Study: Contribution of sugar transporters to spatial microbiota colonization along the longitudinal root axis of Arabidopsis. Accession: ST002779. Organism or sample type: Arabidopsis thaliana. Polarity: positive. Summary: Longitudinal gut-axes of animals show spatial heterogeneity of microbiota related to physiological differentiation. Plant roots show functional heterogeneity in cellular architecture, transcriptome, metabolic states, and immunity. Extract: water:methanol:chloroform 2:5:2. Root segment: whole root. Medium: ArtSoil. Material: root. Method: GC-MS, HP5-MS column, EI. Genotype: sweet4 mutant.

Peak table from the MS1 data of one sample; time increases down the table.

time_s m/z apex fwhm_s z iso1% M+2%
1197 85.0 4.3e3 2 - - -
1197 202.0 4.3e3 2 - - -
1197 359.1 4.2e3 2 - - -
1197 151.0 4.1e3 2 - - -
1197 83.0 4.0e3 2 - - -
1197 335.1 3.6e3 2 1 33 22
1197 373.2 3.6e3 2 - - -
1197 167.0 3.5e3 2 - - -
1197 275.1 3.4e3 2 1 23 -
1197 417.0 3.1e3 2 1 36 26
1197 467.2 3.1e3 2 1 33 23
1197 114.0 2.8e3 2 - - -
1197 280.1 2.6e3 2 - - -
1197 88.0 2.6e3 2 - - -
1197 278.1 2.4e3 2 - - -
1197 465.2 2.3e3 2 - - -
1197 174.0 2.0e3 2 - - -
1197 310.1 1.9e3 2 - - -
1198 306.1 1.4e4 2 - - -
1198 233.1 1.3e4 2 1 26 20
1198 369.1 1.3e4 2 1 36 25
1198 267.0 1.2e4 2 1 31 -
1198 401.0 9.7e3 2 1 41 -
1198 415.0 9.2e3 2 1 45 -
1198 199.0 8.8e3 2 1 21 -
1198 307.1 7.8e3 2 1 32 15
1198 279.1 6.8e3 2 - - -
1198 505.2 6.2e3 2 1 40 23
1198 289.1 6.0e3 2 1 32 -
1198 325.0 5.7e3 2 1 34 -
1198 304.1 4.9e3 2 - - -
1198 339.0 4.5e3 2 1 33 -
1198 464.2 3.9e3 2 - - -
1198 228.1 3.8e3 2 - - -
1198 399.0 3.8e3 2 - - -
1198 269.0 3.7e3 2 - - -
1198 263.1 3.7e3 3 1 30 -
1198 475.0 3.4e3 2 1 42 -
1198 277.1 3.4e3 2 - - -
1198 374.1 3.1e3 2 - - -
1198 403.0 3.0e3 2 1 35 -
1198 461.0 3.0e3 2 1 42 -
1198 328.0 2.8e3 2 - - -
1198 154.0 2.8e3 2 - - -
1198 377.1 2.7e3 2 - - -
1198 266.0 2.7e3 2 - - -
1198 413.0 2.6e3 2 - - -
1198 61.0 2.4e3 3 - - -
1198 182.0 2.2e3 2 - - -
1198 577.2 2.1e3 2 - - -
1198 459.0 2.0e3 2 - - -
1198 535.0 2.0e3 2 1 43 -
1198 353.0 1.9e3 2 - - -
1198 125.0 1.8e3 2 - - -
1198 173.0 7.4e3 2 - - -
1198 489.0 2.6e3 2 - - -
1198 285.0 1.9e3 2 - - -
1198 197.0 1.2e4 2 1 17 -
1198 270.1 3.9e3 2 - - -
1200 284.1 5.3e3 2 - - -
1201 239.2 1.6e4 2 1 20 -
1201 201.1 7.1e3 2 1 23 -
1201 111.0 3.8e3 2 - - -
1201 83.0 3.6e3 2 - - -
1201 95.0 3.3e3 2 - - -
1201 70.0 2.6e3 2 - - -
1201 159.0 2.4e3 2 - - -
1201 82.0 2.2e3 2 - - -
1201 112.0 2.2e3 2 - - -
1201 329.2 5.4e3 1 1 25 -
1201 313.2 5.4e3 2 1 31 -
1201 71.1 4.5e3 2 - - -
1201 213.1 3.6e3 2 - - -
1201 247.1 3.5e3 2 - - -
1201 98.1 2.5e3 2 - - -
1201 84.0 2.4e3 3 - - -
1201 139.0 2.3e3 2 - - -
1201 95.1 2.9e3 3 - - -
1206 313.2 7.4e3 2 1 29 16
1206 97.1 4.9e3 2 - - -
1206 213.1 4.5e3 2 1 25 -
1206 159.0 3.7e3 2 1 20 -
1206 143.0 3.7e3 2 - - -
1206 113.0 3.1e3 2 - - -
1206 139.1 2.9e3 2 - - -
1206 172.0 2.7e3 2 - - -
1206 246.1 2.4e3 2 - - -
1206 171.0 2.3e3 2 - - -
1206 83.0 5.9e3 2 - - -
1206 71.1 5.4e3 2 - - -
1206 145.0 4.3e3 2 - - -
1206 70.0 3.7e3 2 - - -
1206 157.0 3.0e3 2 - - -
1206 173.1 2.9e3 2 - - -
1206 229.1 2.6e3 3 - - -
1206 123.0 2.4e3 2 - - -
1206 215.1 2.3e3 2 - - -
1206 469.3 2.1e3 2 1 35 20
1206 201.1 9.7e3 2 1 18 -
1206 111.1 6.9e3 2 - - -
1206 329.2 5.7e3 2 1 30 -
1206 132.0 4.4e3 3 - - -
1206 85.1 4.3e3 2 - - -
1206 247.1 4.0e3 2 - - -
1206 98.0 3.8e3 2 - - -
1206 95.0 3.8e3 2 - - -
1206 91.0 3.2e3 3 - - -
1206 156.1 3.2e3 3 - - -
1206 81.0 3.2e3 3 - - -
1206 231.1 3.0e3 2 - - -
1206 84.0 2.9e3 2 - - -
1206 109.0 2.9e3 2 - - -
1206 99.0 2.8e3 2 - - -
1206 82.1 2.7e3 3 - - -
1206 204.1 9.0e3 5 - - -
1206 112.1 3.3e3 2 - - -
1206 297.2 2.4e3 2 1 21 -
1206 367.3 1.8e3 2 1 27 -
1206 185.1 5.0e3 2 - - -
1207 386.3 1.8e3 2 1 42 14
1208 363.2 2.8e3 2 1 36 19
1208 181.0 1.8e3 2 - - -
1220 221.0 3.8e3 2 - - -
1220 295.0 1.8e3 2 - - -
1227 399.3 2.7e3 2 1 38 15
1231 361.2 4.6e3 2 - - -
1231 314.1 3.0e3 2 - - -
1231 242.0 3.5e3 2 - - -
1232 179.0 2.4e3 2 - - -
1232 389.0 2.7e3 1 1 43 26
1232 156.0 2.5e3 2 - - -
1232 373.0 2.0e3 2 1 39 -
1232 451.1 4.7e3 2 1 42 24
1232 355.1 3.3e3 2 1 39 -
1232 348.1 4.1e3 2 - - -
1232 259.1 3.5e3 1 1 21 -
1232 349.1 2.1e3 1 - - -
1234 112.1 1.2e4 2 - - -
1234 71.1 1.1e4 2 - - -
1234 70.1 1.1e4 2 - - -
1234 84.1 4.4e3 2 - - -
1234 143.0 4.4e3 2 - - -
1234 98.0 4.1e3 2 - - -
1234 157.0 2.5e3 6 - - -
1234 166.1 2.4e3 2 - - -
1234 125.0 2.3e3 2 - - -
1234 95.0 2.1e3 4 - - -
1234 111.1 2.1e3 3 - - -
1234 121.0 2.0e3 2 - - -
1234 184.0 2.0e3 2 - - -
1234 82.0 1.9e3 2 - - -
1234 83.1 6.6e3 2 - - -
1234 113.1 5.8e3 2 1 15 -
1234 203.1 3.6e3 2 - - -
1234 139.1 3.1e3 2 - - -
1234 297.2 2.9e3 2 1 28 -
1234 158.1 2.4e3 2 - - -
1234 245.0 2.1e3 2 - - -
1235 191.1 1.6e4 2 1 23 -
1235 169.0 5.1e3 2 - - -
1235 202.0 2.0e3 6 - - -
1235 243.1 4.1e3 2 - - -
1235 331.1 3.7e3 3 - - -
1235 271.1 4.5e3 2 1 27 23
1235 116.0 2.2e3 3 - - -
1235 319.1 3.2e3 3 - - -
1240 271.1 4.0e3 2 - - -
1240 236.1 3.5e3 2 1 23 -
1240 189.0 3.4e3 2 - - -
1240 175.0 2.1e3 2 - - -
1240 169.0 4.7e3 2 - - -
1240 243.1 3.3e3 2 - - -
1240 188.0 2.0e3 2 - - -
1240 305.1 2.0e3 3 - - -
1240 160.0 1.8e3 2 - - -
1240 219.1 3.5e3 3 - - -
1240 494.2 2.6e3 2 - - -
1240 333.1 2.4e3 2 - - -
1240 451.2 2.1e3 2 1 41 16
1240 245.0 2.8e3 2 - - -
1243 132.0 7.7e3 2 - - -
1243 117.0 1.3e4 2 1 16 -
1243 129.0 9.1e3 2 - - -
1243 361.2 8.6e3 2 1 36 24
1243 145.0 5.7e3 3 - - -
1243 201.0 2.4e3 2 - - -
1243 440.4 2.4e3 2 1 38 15
1243 425.4 7.5e3 2 1 34 12
1244 369.1 1.2e4 2 1 40 27
1244 327.0 7.7e3 2 1 30 -
1244 265.0 5.5e3 2 - - -
1244 399.0 3.9e3 2 1 39 -
1244 206.1 2.6e3 4 - - -
1244 329.0 2.4e3 2 1 37 -
1244 417.1 2.4e3 2 1 33 21
1244 266.0 2.2e3 2 - - -
1244 267.0 1.2e4 2 1 28 24
1244 505.1 8.6e3 2 1 35 19
1244 415.0 7.8e3 2 1 41 -
1244 401.0 7.4e3 2 1 41 -
1244 205.0 6.5e3 3 - - -
1244 325.0 5.3e3 2 - - -
1244 279.0 4.2e3 2 - - -
1244 461.0 3.0e3 2 1 41 22
1244 413.0 2.3e3 1 1 38 -
1244 403.0 2.3e3 2 1 28 -
1244 489.1 2.2e3 2 - - -
1244 475.0 2.2e3 2 1 51 -
1244 325.9 2.1e3 1 - - -
1244 249.0 2.0e3 3 - - -
1244 339.0 3.9e3 2 - - -
1244 459.0 1.9e3 2 1 45 -
1251 318.1 2.0e3 20 - - -
1251 361.2 6.1e3 2 1 39 23
1251 204.1 9.5e3 3 - - -
1256 169.0 7.2e3 2 1 19 -
1256 196.0 4.4e3 2 - - -
1256 315.1 3.2e3 2 1 30 -
1256 319.1 2.0e3 2 - - -
1256 243.1 4.8e3 2 1 28 29
1256 271.1 4.0e3 2 1 30 -
1259 451.1 3.6e3 2 - - -
1259 156.0 2.4e3 3 - - -
1259 186.9 2.1e3 2 - - -
1259 452.1 1.9e3 1 1 43 -
1260 361.2 7.9e3 2 1 33 22
1260 312.1 3.2e3 2 - - -
1260 271.0 2.0e3 2 - - -
1262 204.1 1.1e4 2 - - -
1263 206.0 1.9e3 2 - - -
1263 169.0 5.4e3 2 - - -
1263 315.1 4.4e3 2 1 34 25
1263 197.0 3.3e3 2 1 24 -
1263 299.1 7.1e3 2 1 30 17
1263 352.1 2.7e3 2 - - -
1263 257.1 2.3e3 2 - - -
1263 258.0 2.0e3 2 - - -
1263 241.0 1.9e3 2 1 28 -
1266 221.0 3.9e3 3 - - -
1266 295.0 1.9e3 2 - - -
1266 156.0 2.5e3 3 - - -
1267 83.1 6.9e3 2 - - -
1267 71.1 6.2e3 2 - - -
1267 70.1 3.7e3 2 - - -
1267 113.1 3.3e3 2 - - -
1267 99.0 3.1e3 2 - - -
1267 109.0 3.1e3 2 - - -
1267 84.0 2.8e3 2 - - -
1267 201.1 1.1e4 1 1 24 -
1267 111.1 7.4e3 2 - - -
1267 97.1 6.6e3 2 - - -
1267 247.1 5.9e3 1 1 24 -
1267 213.1 5.5e3 2 1 24 -
1267 145.1 5.0e3 2 - - -
1267 95.1 5.0e3 2 - - -
1267 98.0 4.8e3 2 - - -
1267 85.1 4.5e3 2 - - -
1267 132.0 3.7e3 2 - - -
1267 143.0 3.7e3 2 - - -
1267 159.0 3.6e3 2 - - -
1267 139.1 3.5e3 2 - - -
1267 112.1 3.4e3 2 - - -
1267 82.1 3.2e3 2 - - -
1267 229.1 2.9e3 2 - - -
1267 157.0 2.8e3 2 - - -
1267 215.1 2.3e3 2 - - -
1267 170.1 2.1e3 2 - - -
1267 228.1 1.8e3 2 - - -
1267 341.2 8.0e3 2 1 28 -
1267 357.3 6.3e3 1 1 35 -
1267 246.1 2.7e3 1 - - -
1267 123.0 2.6e3 2 - - -
1267 172.0 2.1e3 2 - - -
1267 231.1 2.1e3 2 - - -
1267 185.0 2.0e3 1 - - -
1267 173.0 1.9e3 2 - - -
1267 137.0 1.8e3 2 - - -
1267 325.2 2.8e3 2 1 28 -
1271 201.2 1.5e4 3 1 19 -
1271 71.1 7.9e3 3 - - -
1271 213.1 7.4e3 2 1 21 -
1271 247.1 6.6e3 2 1 25 -
1271 159.0 6.0e3 2 1 21 -
1271 70.1 5.6e3 3 - - -
1271 139.1 4.7e3 3 - - -
1271 84.0 4.5e3 3 - - -
1271 231.1 4.4e3 2 - - -
1271 82.1 4.0e3 3 - - -
1271 171.0 2.8e3 2 - - -
1271 325.2 2.7e3 3 - - -
1271 154.0 2.6e3 3 - - -
1271 116.0 2.3e3 3 - - -
1271 266.2 2.3e3 3 - - -
1271 146.0 2.2e3 2 - - -
1271 138.0 2.1e3 2 - - -
1271 155.0 1.9e3 4 - - -
1272 341.2 1.2e4 3 1 35 -
1272 129.0 1.1e4 3 - - -
1272 117.0 9.8e3 3 1 16 -
1272 97.1 8.9e3 3 - - -
1272 357.3 8.4e3 3 1 30 14
1272 83.1 8.1e3 3 - - -
1272 145.1 6.8e3 2 - - -
1272 85.1 6.2e3 3 - - -
1272 98.1 6.2e3 3 - - -
1272 95.1 5.7e3 3 - - -
1272 143.0 5.4e3 2 - - -
1272 132.0 5.4e3 3 - - -
1272 169.1 4.7e3 3 - - -
1272 113.1 4.5e3 3 - - -
1272 246.1 4.5e3 2 - - -
1272 229.1 4.3e3 3 - - -
1272 228.1 3.9e3 2 - - -
1272 109.1 3.8e3 3 - - -
1272 172.1 3.6e3 2 - - -
1272 157.0 3.6e3 3 - - -
1272 173.1 3.6e3 3 - - -
1272 215.1 3.4e3 3 - - -
1272 123.1 3.0e3 3 - - -
1272 497.4 2.8e3 2 1 38 13
1272 356.2 2.1e3 3 - - -
1272 110.0 2.1e3 3 - - -
1272 257.1 2.0e3 3 - - -
1272 81.1 4.4e3 3 - - -
1272 170.1 2.6e3 3 - - -
1272 125.1 2.2e3 4 - - -
1273 111.1 1.0e4 3 - - -
1273 185.1 7.7e3 2 1 22 -
1273 112.1 5.0e3 3 - - -
1273 156.0 4.2e3 3 - - -
1273 99.1 3.8e3 3 - - -
1273 324.2 3.6e3 1 - - -
1273 395.3 2.5e3 2 1 31 -
1273 414.3 2.4e3 2 1 42 17
1273 137.0 2.3e3 3 - - -
1281 324.1 2.4e3 2 - - -
1281 362.1 1.9e3 4 - - -
1284 357.1 2.4e3 3 1 31 -
1284 137.0 5.1e3 2 - - -
1284 233.1 4.3e3 2 - - -
1284 169.0 3.5e3 3 - - -
1284 305.1 2.7e3 2 - - -
1284 263.1 2.4e3 2 - - -
1284 103.0 1.1e4 2 - - -
1284 129.1 1.0e4 2 - - -
1284 179.0 1.0e4 2 1 14 -
1284 218.1 9.8e3 3 - - -
1284 119.0 6.7e3 2 1 16 -
1284 331.1 5.8e3 2 - - -
1284 189.0 4.9e3 2 - - -
1284 361.2 4.8e3 6 - - -
1284 219.1 4.7e3 2 - - -
1284 243.1 3.0e3 2 - - -
1284 157.0 2.9e3 2 - - -
1284 231.1 2.9e3 2 - - -
1284 220.1 2.8e3 2 - - -
1284 139.0 2.6e3 2 - - -
1284 332.1 2.6e3 2 - - -
1284 257.1 2.6e3 3 - - -
1284 203.0 2.6e3 2 - - -
1284 229.1 2.4e3 2 - - -
1284 138.0 2.3e3 2 - - -
1284 319.1 4.4e3 2 - - -
1284 159.0 3.9e3 2 1 17 -
1284 173.0 3.5e3 2 - - -
1284 143.0 2.9e3 2 - - -
1284 271.0 2.4e3 2 1 31 -
1284 259.0 2.0e3 2 - - -
1284 93.0 2.0e3 2 - - -
1284 333.0 1.8e3 3 - - -
1288 325.0 4.7e3 2 - - -
1288 433.1 2.3e3 2 1 27 18
1288 267.0 1.1e4 2 1 27 -
1288 327.0 8.2e3 2 1 34 -
1288 401.0 7.4e3 2 1 36 29
1288 265.0 5.2e3 2 - - -
1288 145.0 3.6e3 2 - - -
1288 339.0 3.2e3 2 - - -
1288 460.9 2.1e3 2 1 47 -
1288 475.0 2.0e3 2 1 45 -
1288 325.9 1.9e3 2 - - -
1288 369.1 1.3e4 2 1 32 22
1288 504.2 1.1e4 2 - - -
1288 415.0 7.3e3 2 1 40 -
1288 505.1 6.9e3 2 1 42 18
1288 279.0 4.5e3 2 - - -
1288 399.0 3.2e3 2 1 43 -
1288 489.1 2.4e3 2 1 41 -
1288 266.0 2.0e3 2 - - -
1288 359.0 1.9e3 2 1 37 -
1288 280.0 1.9e3 2 - - -
1288 417.0 2.2e3 2 1 38 -
1288 461.0 1.9e3 1 - - -
1296 297.1 4.0e3 1 - - -
1296 205.1 1.7e4 2 - - -
1296 137.0 5.3e3 2 - - -
1296 239.1 4.5e3 2 1 23 24
1296 159.0 2.5e3 2 - - -
1297 206.1 6.8e3 2 - - -
1297 357.1 4.1e3 2 1 31 21
